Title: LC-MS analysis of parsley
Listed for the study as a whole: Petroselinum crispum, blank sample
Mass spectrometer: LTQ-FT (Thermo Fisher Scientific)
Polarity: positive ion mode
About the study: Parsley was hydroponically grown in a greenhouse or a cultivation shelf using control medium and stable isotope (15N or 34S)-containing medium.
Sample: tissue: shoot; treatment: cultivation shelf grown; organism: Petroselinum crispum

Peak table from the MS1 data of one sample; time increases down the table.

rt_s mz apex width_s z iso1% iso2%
2871 1127.6361 1.1e5 25 - - -
2871 1120.6131 1.1e5 35 - - -
2871 1124.1133 1.0e5 57 - - -
2871 612.6467 8.6e4 96 - - -
2871 1125.8721 7.4e4 26 - - -
2871 481.1345 6.2e4 97 - - -
2871 516.9740 5.9e4 92 2 62 -
2871 520.3382 5.8e4 94 - - -
2871 847.0667 5.7e4 97 - - -
2871 480.4919 5.6e4 99 - - -
2871 651.2130 5.5e4 29 1 34 -
2871 460.7341 5.3e4 23 - - -
2871 651.2181 5.3e4 21 1 36 -
2871 651.0844 5.2e4 22 1 36 -
2871 651.2337 4.5e4 24 1 30 -
2871 517.9663 4.5e4 95 - - -
2871 425.2925 4.4e4 29 - - -
2871 651.2281 4.4e4 26 - - -
2871 1129.4064 4.3e4 89 - - -
2871 840.1445 4.1e4 40 - - -
2872 272.0637 8.7e4 24 - - -
2872 394.9213 7.7e4 12 - - -
2872 520.7148 7.5e4 99 - - -
2872 368.5924 6.2e4 19 - - -
2872 674.4835 6.0e4 92 - - -
2872 615.7922 5.5e4 99 - - -
2872 841.1263 5.0e4 97 - - -
2872 671.9642 4.7e4 92 - - -
2872 651.2536 4.2e4 24 1 43 -
2874 748.6436 9.4e4 97 - - -
2874 650.9596 8.1e4 8 - - -
2874 1105.7237 7.0e4 20 - - -
2874 921.4451 5.8e4 20 - - -
2874 1348.9180 5.3e4 31 - - -
2874 561.6343 3.9e4 55 - - -
2876 502.6180 1.0e5 23 - - -
2876 519.1143 7.8e4 13 1 36 -
2876 394.9156 6.1e4 38 - - -
2876 523.3484 5.7e4 8 - - -
2876 368.5869 4.8e4 28 - - -
2879 502.6110 5.9e4 13 - - -
2880 552.8761 1.4e5 26 - - -
2880 598.1936 6.9e4 29 - - -
2880 650.9600 4.8e4 13 - - -
2880 651.3482 4.5e4 15 - - -
2882 502.6032 3.8e4 14 - - -
2886 1305.3209 7.3e4 23 1 25 -
2886 541.2286 4.4e4 15 - - -
2887 642.2166 5.4e4 21 - - -
2887 434.2023 3.9e4 24 - - -
2889 614.3448 8.6e4 7 - - -
2889 552.9078 7.9e4 10 - - -
2889 691.1317 6.7e4 10 - - -
2889 502.6337 4.5e4 14 - - -
2891 721.1984 4.2e4 8 - - -
2892 552.8833 7.7e4 9 - - -
2892 535.1091 7.3e4 10 - - -
2896 614.3337 1.3e5 19 - - -
2896 552.8979 1.3e5 14 - - -
2896 691.1202 1.1e5 14 - - -
2896 502.6363 7.8e4 14 - - -
2896 417.1756 6.5e4 12 - - -
2896 1382.1947 5.1e4 19 - - -
2896 394.9313 5.1e4 9 - - -
2896 652.1199 4.9e4 14 - - -
2896 368.6032 4.8e4 10 - - -
2896 425.3084 4.4e4 19 - - -
2896 460.7500 4.2e4 19 - - -
2898 614.3278 1.2e5 12 - - -
2898 721.1992 3.7e4 10 1 47 -
2899 642.2199 9.2e4 16 1 38 -
2899 682.1255 6.2e4 30 - - -
2899 1105.7635 5.2e4 22 - - -
2899 434.2026 3.7e4 17 - - -
2901 552.9039 8.4e4 7 - - -
2901 599.1973 4.7e4 24 - - -
2903 434.1813 6.3e4 19 - - -
2903 651.1163 5.6e4 17 - - -
2903 301.0689 4.2e4 15 - - -
2906 552.8745 9.2e4 12 - - -
2906 691.0890 8.5e4 12 - - -
2906 502.6146 6.0e4 12 - - -
2906 394.9144 4.2e4 15 - - -
2908 463.1241 8.7e4 13 - - -
2911 136.2367 4.0e4 8 - - -
2913 685.1764 3.8e4 20 - - -
2915 612.2452 1.2e5 29 - - -
2915 552.8843 1.0e5 22 - - -
2916 691.1303 8.2e4 10 - - -
2916 598.1957 5.9e4 18 - - -
2918 614.3180 1.2e5 13 - - -
2918 1361.2335 9.1e4 38 - - -
2918 683.1501 6.4e4 37 - - -
2919 691.1025 1.0e5 12 - - -
2919 497.1139 6.8e4 8 - - -
2919 502.6267 6.6e4 17 - - -
2919 451.1213 6.0e4 7 - - -
2919 394.9190 3.9e4 29 - - -
2919 613.2485 3.9e4 29 - - -
2921 551.1403 1.2e5 14 1 24 -
2923 552.8953 1.3e5 19 - - -
2923 467.0954 9.9e4 15 - - -
2923 502.6284 8.2e4 30 - - -
2923 1362.2365 6.3e4 33 - - -
2923 136.2367 5.5e4 19 - - -
2923 921.4601 5.0e4 37 - - -
2923 368.5972 4.5e4 36 - - -
2923 425.3040 4.1e4 21 - - -
2923 680.9518 3.9e4 21 - - -
2924 614.3045 1.3e5 16 - - -
2924 691.0888 1.1e5 11 - - -
2924 552.8760 1.1e5 9 - - -
2924 682.1910 8.0e4 27 - - -
2924 502.6171 7.4e4 13 - - -
2924 1365.3433 5.6e4 33 - - -
2924 302.0740 5.4e4 19 - - -
2924 1112.3108 4.1e4 28 - - -
2924 614.2878 4.0e4 11 - - -
2924 681.3769 4.0e4 24 - - -
2924 691.0745 3.7e4 14 - - -
2926 490.1938 5.3e4 7 - - -
2926 446.1575 5.0e4 20 1 34 -
2926 966.1210 5.0e4 99 - - -
2926 460.7489 4.3e4 34 - - -
2928 549.1246 5.9e4 20 - - -
2928 460.7378 3.9e4 31 - - -
2928 552.8638 3.8e4 14 - - -
2930 682.1273 7.9e4 28 1 48 -
2930 659.1828 6.8e4 19 1 28 -
2930 429.1315 6.8e4 22 - - -
2930 1109.2381 5.8e4 22 1 53 -
2930 394.9256 5.4e4 45 - - -
2930 479.8512 4.4e4 100 - - -
2930 895.2307 4.2e4 14 1 51 -
2932 691.1173 1.4e5 14 - - -
2932 523.3485 1.1e5 13 1 29 -
2932 502.6378 1.0e5 15 - - -
2932 789.8442 8.1e4 19 - - -
2932 467.0957 7.9e4 8 1 29 -
2932 1382.1870 7.2e4 18 - - -
2932 394.9316 6.3e4 19 - - -
2932 520.4636 6.2e4 99 1 40 -
2932 921.4845 5.5e4 15 - - -
2932 460.7525 4.8e4 10 - - -
2932 516.2322 4.6e4 86 - - -
2932 515.1248 4.4e4 15 - - -
2933 1107.4329 1.1e5 13 1 69 -
2933 680.2585 7.6e4 18 1 28 -
2933 1105.7688 6.9e4 17 - - -
2933 846.0710 6.0e4 99 - - -
2933 1353.9966 5.5e4 30 - - -
2933 483.7218 4.4e4 99 - - -
2935 724.3569 1.3e5 15 1 30 -
2935 717.2551 8.1e4 16 1 46 -
2935 490.1977 7.6e4 13 - - -
2935 394.9209 6.0e4 8 - - -
2935 368.5932 5.0e4 11 - - -
2935 1320.5141 4.8e4 12 1 88 -
2935 425.3001 4.4e4 35 - - -
2936 552.8875 1.4e5 14 - - -
2936 691.1048 1.4e5 14 - - -
2936 701.2803 8.1e4 15 1 35 -
2936 789.8302 7.9e4 12 - - -
2936 1105.7455 6.0e4 50 - - -
2936 460.7429 4.5e4 19 - - -
2936 1357.5904 3.8e4 8 1 95 -
2938 1359.4608 7.1e4 14 1 86 58
2938 1070.3539 6.4e4 16 1 56 -
2938 695.2943 5.7e4 17 1 25 -
2938 642.1793 4.8e4 17 1 44 -
2938 1361.8310 4.4e4 14 1 71 -
2941 502.6318 6.0e4 11 - - -
2944 521.3328 5.2e4 12 - - -
2944 1333.3267 5.1e4 22 - - -
2944 679.2564 4.3e4 8 - - -
2944 552.8591 3.7e4 14 - - -
2947 824.2355 4.3e4 11 - - -
2949 1417.3191 1.4e5 15 1 59 28
2952 1165.2911 1.1e5 12 1 47 21
2952 464.2494 4.6e4 14 - - -
2956 693.2778 7.4e4 17 1 36 -
2956 1387.3097 6.0e4 20 1 87 29
2956 530.1875 4.1e4 16 - - -
2958 1473.3104 6.0e4 14 1 60 33
2958 552.9069 5.4e4 38 - - -
2959 513.1609 7.6e4 22 - - -
2966 995.3053 8.9e4 15 1 52 19
2966 653.1621 7.9e4 52 - - -
2967 545.2022 6.2e4 12 1 29 -
2971 552.9157 4.6e4 23 - - -
2972 691.1364 4.6e4 18 - - -
2974 565.1557 6.8e4 43 1 27 -
2974 614.3453 5.5e4 20 - - -
2978 449.2384 1.2e5 15 1 22 -
2978 466.2650 1.1e5 15 1 23 -
2978 609.3490 8.7e4 18 1 25 -
2980 317.1960 4.3e4 13 - - -
2982 713.3239 6.7e4 17 1 31 -
2987 521.3324 9.9e4 13 1 27 -
2989 609.1821 1.0e5 11 1 26 -
2989 691.1253 5.2e4 21 - - -
2989 597.2546 4.9e4 11 1 30 -
2990 271.0600 8.9e4 8 1 18 -
2990 683.3858 6.5e4 33 1 41 -
2990 632.2920 3.7e4 8 1 23 -
2997 1255.2647 9.8e4 20 1 61 25
2997 614.3249 7.8e4 40 - - -
2997 691.1133 6.8e4 44 - - -
2997 755.4074 6.2e4 25 1 37 -
2997 483.1864 5.2e4 16 1 24 -
2999 552.8954 7.3e4 40 - - -
2999 1199.2743 4.9e4 25 1 55 -
2999 502.6345 4.8e4 35 - - -
2999 789.8414 3.8e4 46 - - -
3001 1285.2748 7.8e4 15 1 71 29
3003 1169.2637 1.1e5 25 1 61 -
3003 614.3185 8.4e4 20 - - -
3003 552.8888 7.7e4 20 - - -
3003 691.1059 7.5e4 18 - - -
3003 502.6283 5.2e4 37 - - -
3003 789.8303 4.4e4 18 - - -
3007 741.2037 6.7e4 16 1 44 -
3007 459.2227 5.7e4 18 - - -
3007 1131.3794 5.3e4 11 1 53 -
3010 613.2521 6.4e4 16 1 25 16
3010 691.1268 5.6e4 12 - - -
3014 595.2601 3.9e4 12 - - -
3015 425.0928 8.7e4 19 1 20 -
3017 537.2181 6.3e4 14 1 27 -
3019 707.2190 6.3e4 14 1 34 -
3022 711.1928 9.5e4 13 1 34 -
3026 609.3487 7.2e4 16 1 31 -
3028 271.0601 5.4e4 18 - - -
3028 425.2383 4.3e4 14 - - -
3028 691.0907 4.3e4 18 - - -
3028 552.8734 4.0e4 20 - - -
3028 823.2306 3.8e4 16 1 47 -
3031 614.3093 5.2e4 50 - - -
3031 989.4814 5.0e4 10 1 49 -
3031 442.2647 4.8e4 14 1 26 -
3033 339.0922 9.7e4 14 - - -
3035 525.1970 9.6e4 12 1 23 -
3035 1067.2317 8.3e4 14 1 46 19
3037 501.1453 1.4e5 14 1 21 -
3037 483.1347 1.3e5 14 1 18 -
3038 649.2875 9.2e4 14 1 37 8
3038 637.2707 5.1e4 18 1 35 -
3038 271.0602 4.0e4 7 - - -
3040 301.0707 6.0e4 18 - - -
3042 691.1018 5.5e4 25 - - -
3042 423.1652 4.4e4 14 1 25 -
3042 763.2452 4.2e4 14 - - -
3046 693.2771 1.4e5 16 1 36 9
3046 659.2719 9.1e4 16 1 40 7
3046 552.9013 5.2e4 31 - - -
3047 677.2591 6.9e4 16 1 35 14
3047 614.3295 5.9e4 11 - - -
3047 818.2146 4.8e4 16 1 45 -
3049 1225.4013 4.2e4 18 1 67 26
3053 421.2069 1.0e5 15 1 18 -
3053 614.3090 7.0e4 28 - - -
3053 502.6174 4.3e4 20 - - -
3054 301.0706 1.0e5 15 1 16 -
3054 1199.2740 6.7e4 35 1 57 18
3054 614.3365 5.2e4 35 - - -
3058 610.2348 1.0e5 15 1 26 -
3060 611.2188 5.6e4 15 1 34 -
3064 779.2036 1.2e5 17 1 38 8
3064 552.8792 6.4e4 24 - - -
3070 995.3042 5.5e4 15 1 48 -
3070 851.2608 3.8e4 15 - - -
3071 460.1815 7.8e4 17 1 21 -
3071 443.1549 4.9e4 17 1 27 -
3073 476.1763 4.8e4 17 - - -
3075 807.3457 1.2e5 13 1 41 13
3079 586.2795 4.1e4 15 1 37 -
3083 767.2036 5.9e4 17 1 30 -
3089 565.1553 5.0e4 214 - - -
3094 935.3198 7.1e4 11 1 50 20
3096 631.2022 7.0e4 18 1 35 -
3099 552.8822 5.5e4 13 - - -
3101 719.2194 4.2e4 17 1 40 -
3103 614.3232 7.0e4 22 - - -
3103 444.2118 6.3e4 14 2 58 -
3103 691.1100 6.1e4 29 - - -
3103 502.6305 4.3e4 18 - - -
3105 664.3138 1.2e5 14 2 72 -
3105 1088.5458 1.1e5 12 2 71 -
3105 295.1024 9.8e4 15 1 14 -
3105 656.3274 8.6e4 15 2 73 -
3105 1113.5557 8.3e4 10 1 49 -
3105 871.4521 7.5e4 17 1 44 -
3105 427.1449 7.3e4 14 - - -
3105 574.3074 6.6e4 10 - - -
3105 552.8925 6.5e4 36 - - -
3105 902.3818 6.0e4 15 1 43 -
3105 953.4092 5.2e4 10 1 40 -
3105 1080.5597 5.2e4 12 2 85 -
3105 447.2201 4.1e4 17 - - -
3105 719.3341 4.0e4 14 - - -
3107 876.4290 1.0e5 14 2 101 -
3107 293.1959 9.1e4 17 1 13 -
3107 868.4442 8.6e4 12 2 73 -
3107 614.3339 8.4e4 15 - - -
3107 452.1979 7.7e4 15 2 37 -
3107 552.9016 7.2e4 15 - - -
3107 265.0919 7.1e4 12 - - -
3107 691.1234 7.0e4 17 - - -
3107 887.4259 6.8e4 17 1 77 -
3107 873.4275 6.3e4 18 1 46 -
3107 463.1942 6.1e4 17 - - -
3107 502.6400 4.9e4 28 - - -
3107 1290.7281 4.8e4 15 1 58 30
3107 1300.6616 4.8e4 14 2 106 -
3107 861.4490 4.0e4 15 2 86 -
3109 1045.2480 5.3e4 18 1 47 -
3111 614.3450 5.2e4 9 - - -
3111 552.9120 4.9e4 9 - - -
3111 789.8512 3.9e4 32 - - -
3114 1022.5027 5.7e4 12 1 51 -
3116 581.2442 8.5e4 16 1 27 -
3116 721.2081 7.6e4 14 1 36 -
3116 552.8763 4.7e4 18 - - -
3116 699.2863 4.6e4 16 1 31 -
3116 691.0880 4.5e4 32 - - -
3117 614.3144 4.1e4 5 - - -
3121 466.2646 1.2e5 15 - - -
3121 614.3447 4.9e4 11 - - -
3121 691.1341 4.6e4 30 - - -
3121 552.9099 4.1e4 8 - - -
3123 449.2382 9.0e4 13 1 21 -
3133 639.2859 1.4e5 15 1 27 8
3133 656.3125 7.3e4 13 1 28 -
3133 483.1344 6.7e4 15 1 22 -
3133 665.1711 6.1e4 15 1 38 -
3135 614.3040 5.2e4 22 - - -
3137 529.2579 8.1e4 15 1 28 -
3137 691.0867 4.6e4 20 - - -
3139 552.8746 4.6e4 34 - - -
3139 827.1689 4.2e4 18 1 42 -
3144 579.2450 1.4e5 14 1 33 -
3151 781.2190 1.0e5 17 1 47 12
3155 614.3100 5.6e4 29 - - -
3155 552.8802 4.9e4 27 - - -
3157 691.0958 4.7e4 27 - - -
3161 637.1765 6.9e4 16 1 33 -
3163 783.2345 5.2e4 16 1 37 -
3163 658.2915 4.0e4 23 1 33 -
3165 641.2652 1.2e5 23 1 31 7
3165 751.2444 1.1e5 16 1 31 12
3165 614.3202 4.9e4 8 - - -
3165 552.8895 4.4e4 8 - - -
3167 720.1897 5.9e4 14 2 44 -
3171 1099.3487 1.4e5 25 2 110 -
3171 1099.0975 5.3e4 25 - - -
3171 466.2646 4.9e4 15 - - -
3173 1100.1006 9.3e4 25 - - -
3175 614.2955 5.0e4 13 - - -
3175 691.0803 4.6e4 13 - - -
3175 552.8680 4.3e4 19 - - -
3178 627.2856 7.7e4 19 1 27 -
3178 614.2865 6.2e4 21 - - -
3178 552.8597 5.7e4 17 - - -
3178 691.0694 5.0e4 11 - - -
3178 502.6028 3.8e4 19 - - -
3180 633.2553 4.0e4 45 1 36 -
3180 721.2339 3.8e4 19 1 38 -
3182 851.2608 4.3e4 18 1 47 -
3184 614.2773 4.5e4 16 - - -
3184 691.0594 4.0e4 12 - - -
3184 677.2820 3.8e4 20 1 43 -
3186 995.3761 3.7e4 14 1 52 19
3188 614.3080 5.0e4 17 - - -
3189 647.2711 5.8e4 17 1 49 -
3189 614.3194 5.1e4 12 - - -
3189 552.8889 4.6e4 12 - - -
3189 691.1065 4.4e4 12 - - -
3195 509.1652 9.6e4 16 1 22 -
3195 691.0946 4.3e4 24 - - -
3197 691.0808 4.4e4 22 - - -
3199 614.2966 5.3e4 20 - - -
3199 552.8682 4.3e4 16 - - -
3203 479.1546 1.2e5 16 1 25 -
3205 614.2841 5.4e4 14 - - -
3205 552.8576 4.7e4 14 - - -
3205 691.0687 4.6e4 34 - - -
3207 721.2338 3.7e4 12 1 24 -
3211 575.1395 1.1e5 26 1 30 -
3211 411.0922 5.6e4 24 - - -
3219 865.3495 8.4e4 14 1 50 12
3221 879.2921 8.7e4 14 1 37 13
3221 614.2769 5.2e4 14 - - -
3221 797.1931 4.8e4 16 1 49 -
3221 691.0583 4.3e4 14 - - -
3223 815.2400 4.0e4 20 1 41 -
3225 619.2766 6.3e4 18 1 34 -
3225 552.8806 4.7e4 14 - - -
3229 861.1542 5.1e4 18 1 59 28
3229 691.0962 4.6e4 16 - - -
3231 552.8708 4.2e4 14 - - -
